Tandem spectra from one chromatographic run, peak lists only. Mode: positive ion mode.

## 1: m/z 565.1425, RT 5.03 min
strong (>30%): 379.079 409.093 427.100 499.122 511.125 529.136 547.149
medium (5-30%): 410.097 428.103 445.111 457.104 469.110 481.117 512.126

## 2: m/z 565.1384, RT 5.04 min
strong (>30%): 379.083 409.091 427.101 428.101 445.112 481.115 499.131 511.122 529.133 547.149
medium (5-30%): 410.094 457.106 512.122 530.133

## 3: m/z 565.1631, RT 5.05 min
strong (>30%): 391.081 409.089 427.101 428.111 457.108 469.121 475.116 481.117 499.125 511.120 529.136 530.132 547.141
medium (5-30%): 493.122

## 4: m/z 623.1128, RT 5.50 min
strong (>30%): 271.060
medium (5-30%): 272.063 447.095

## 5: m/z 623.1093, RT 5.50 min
strong (>30%): 271.060 623.118
medium (5-30%): 141.016 272.061 447.091

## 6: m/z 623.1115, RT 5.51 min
strong (>30%): 271.059
medium (5-30%): 272.064 447.098 448.105 623.120
weak (<5%): 325.083 610.688

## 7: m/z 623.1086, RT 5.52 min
strong (>30%): 271.060
medium (5-30%): 272.061 447.084
weak (<5%): 163.046

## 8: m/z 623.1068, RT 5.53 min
strong (>30%): 271.061
medium (5-30%): 163.038 272.062 325.091 447.097

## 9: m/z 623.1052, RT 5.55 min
strong (>30%): 271.061
medium (5-30%): 163.045 272.065 325.096 447.091

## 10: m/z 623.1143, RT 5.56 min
strong (>30%): 271.060
medium (5-30%): 85.023 163.038 272.066 325.094 447.093 623.112
weak (<5%): 71.049 273.074

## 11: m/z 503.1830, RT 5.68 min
strong (>30%): 137.059 311.128
medium (5-30%): 138.061 161.060 175.078 187.075 199.082 279.103 291.103 292.105 312.128 323.128
weak (<5%): 176.080 324.129

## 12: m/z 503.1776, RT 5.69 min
strong (>30%): 137.059 175.077 311.128
medium (5-30%): 138.063 161.060 187.073 251.101 263.106 279.105 280.103 291.093 292.116 312.131 323.134

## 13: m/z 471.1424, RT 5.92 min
strong (>30%): 85.028 163.039
medium (5-30%): 71.049 129.055 147.065 164.042 325.090

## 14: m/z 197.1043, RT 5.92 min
strong (>30%): 91.054 93.069 105.069 107.085 133.100
medium (5-30%): 81.069 95.048 109.065 109.101 119.054 119.088 134.105 161.096 179.106

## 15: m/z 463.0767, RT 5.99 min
strong (>30%): 287.055
medium (5-30%): 116.069 128.072 288.057 289.052 463.082

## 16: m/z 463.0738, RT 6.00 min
strong (>30%): 287.054
medium (5-30%): 116.069 288.054

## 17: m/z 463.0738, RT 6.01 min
strong (>30%): 287.053
medium (5-30%): 116.071 288.050
weak (<5%): 117.073 163.035 289.060

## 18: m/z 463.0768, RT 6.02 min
strong (>30%): 287.054
medium (5-30%): 116.071 288.062
weak (<5%): 70.067 111.079 288.135

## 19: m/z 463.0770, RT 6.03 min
strong (>30%): 287.057
medium (5-30%): 116.072 288.060 331.195
weak (<5%): 117.069 257.046

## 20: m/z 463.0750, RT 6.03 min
strong (>30%): 287.054
medium (5-30%): 116.070 288.059

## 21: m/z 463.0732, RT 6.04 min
strong (>30%): 287.055
medium (5-30%): 116.070 288.061
weak (<5%): 289.053

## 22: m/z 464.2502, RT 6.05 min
strong (>30%): 116.069 287.054
medium (5-30%): 288.055
weak (<5%): 70.066 289.116

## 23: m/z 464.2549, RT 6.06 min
strong (>30%): 116.070 287.054
medium (5-30%): 70.065 117.075 153.120 288.062 464.259
weak (<5%): 215.080 305.131

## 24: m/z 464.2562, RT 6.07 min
strong (>30%): 116.070 287.056
medium (5-30%): 70.065 117.073 128.070 288.063 331.185 332.186 349.216

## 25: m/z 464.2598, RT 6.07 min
strong (>30%): 116.070 287.054
medium (5-30%): 70.063 258.054 275.169 287.140 288.052 331.190 446.281 464.265
weak (<5%): 313.174

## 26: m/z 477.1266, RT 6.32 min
strong (>30%): 163.039
medium (5-30%): 97.029 164.043 181.052 325.093
weak (<5%): 130.089

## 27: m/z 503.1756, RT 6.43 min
strong (>30%): 137.058 175.076 311.134 323.124
medium (5-30%): 85.027 127.039 138.065 161.060 187.072 199.072 280.096 291.103 292.111 324.136

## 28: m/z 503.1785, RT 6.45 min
strong (>30%): 137.059 175.075 311.127
medium (5-30%): 85.027 127.038 138.062 161.063 187.084 199.074 251.109 279.101 291.104 292.107 323.125

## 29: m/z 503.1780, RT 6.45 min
strong (>30%): 137.060 161.059 175.075 291.102 311.130 323.128
medium (5-30%): 85.027 145.046 163.071 176.078 187.076 199.079 279.102 292.114

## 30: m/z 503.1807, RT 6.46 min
strong (>30%): 137.060 175.075 311.130 323.124
medium (5-30%): 85.029 138.066 161.059 163.071 176.078 187.076 199.072 279.108 291.103 292.102

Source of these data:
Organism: Eremophila scoparia
Acquired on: micrOTOF-Q II
This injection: material: leaf extract; setting: eremean; phylogenetic clade: h14
Dataset: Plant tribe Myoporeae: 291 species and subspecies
